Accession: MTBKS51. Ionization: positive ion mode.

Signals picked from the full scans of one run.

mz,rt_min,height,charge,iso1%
186.961,3.20,7.3e1,-,-
191.038,3.20,7.2e1,-,-
193.057,3.20,5.4e1,-,-
205.104,3.22,1.5e2,-,-
732.260,3.28,4.7e1,-,-
307.176,3.29,4.1e1,-,-
370.122,3.33,1.0e2,-,-
1011.163,3.33,7.0e1,1,59
234.108,3.33,6.4e1,-,-
504.989,3.33,6.2e1,-,-
401.103,3.33,4.3e1,-,-
798.127,3.33,4.0e1,-,-
547.034,3.33,3.6e1,-,-
467.074,3.34,2.0e2,1,29
494.121,3.34,1.8e2,-,-
908.266,3.34,1.7e2,-,-
422.026,3.34,1.4e2,1,38
1041.145,3.34,1.1e2,-,-
817.171,3.34,1.0e2,-,-
185.127,3.34,9.4e1,-,-
753.081,3.34,6.8e1,-,-
382.146,3.34,5.7e1,-,-
518.080,3.34,5.4e1,1,41
306.032,3.34,5.3e1,-,-
998.090,3.34,5.0e1,-,-
871.099,3.34,4.5e1,-,-
503.995,3.34,3.9e1,-,-
239.060,3.34,3.4e1,-,-
393.073,3.35,5.7e1,-,-
193.052,3.37,5.1e1,-,-
207.069,3.42,1.6e2,-,-
440.041,3.42,8.7e1,-,-
154.995,3.44,3.5e1,-,-
757.217,3.54,8.3e1,-,-
366.121,3.54,4.2e1,-,-
154.990,3.54,4.1e1,-,-
279.139,3.55,1.1e2,-,-
141.964,3.55,1.0e2,-,-
128.956,3.61,7.7e1,-,-
154.996,3.64,3.7e1,-,-
186.962,3.67,7.9e1,-,-
369.127,3.68,6.7e1,-,-
353.138,3.70,4.5e1,-,-
595.169,3.72,1.6e2,-,-
433.115,3.73,1.2e2,-,-
596.162,3.73,5.5e1,-,-
364.131,3.74,1.1e2,-,-
440.147,3.74,7.4e1,-,-
369.113,3.75,4.8e1,-,-
102.020,3.77,4.1e1,-,-
602.092,3.81,6.8e1,-,-
226.086,3.82,1.9e2,-,-
387.130,3.82,1.9e2,1,22
411.092,3.82,1.9e2,1,19
425.089,3.82,1.7e2,1,18
487.054,3.82,1.4e2,-,-
607.643,3.82,1.3e2,1,46
409.115,3.82,1.3e2,-,-
800.199,3.82,1.1e2,2,90
175.045,3.82,9.2e1,1,21
667.121,3.82,8.7e1,-,-
378.029,3.82,8.3e1,1,32
414.086,3.82,8.0e1,-,-
174.974,3.82,7.6e1,-,-
373.121,3.82,6.4e1,-,-
325.118,3.82,5.7e1,-,-
448.055,3.82,5.0e1,-,-
923.103,3.84,3.7e1,-,-
919.105,3.85,9.6e1,-,-
160.081,3.86,1.9e2,1,18
532.998,3.86,9.2e1,-,-
154.991,3.86,4.1e1,-,-
308.114,3.86,6.1e1,-,-
595.167,3.86,6.0e1,-,-
403.123,3.86,4.4e1,-,-
111.989,3.87,4.0e1,-,-
452.124,3.90,7.3e1,-,-
113.968,3.92,1.5e2,-,-
355.123,3.94,1.2e2,1,18
373.132,3.95,1.0e2,-,-
154.996,3.95,4.6e1,-,-
606.107,3.95,3.5e1,-,-
741.224,3.96,9.3e1,-,-
440.042,3.97,1.6e2,-,-
425.088,3.97,1.1e2,-,-
418.173,3.97,9.6e1,-,-
411.090,3.97,8.5e1,-,-
386.121,3.97,6.4e1,-,-
810.127,3.97,6.1e1,-,-
538.190,4.00,1.1e2,-,-
440.109,4.00,7.7e1,-,-
189.132,4.01,4.1e1,-,-
607.111,4.02,5.0e1,-,-
343.125,4.02,5.0e1,-,-
387.205,4.02,4.4e1,-,-
355.124,4.03,8.9e1,-,-
154.997,4.08,3.9e1,-,-
207.069,4.14,4.2e1,-,-
154.996,4.14,3.8e1,-,-
1343.345,4.16,9.3e1,1,89
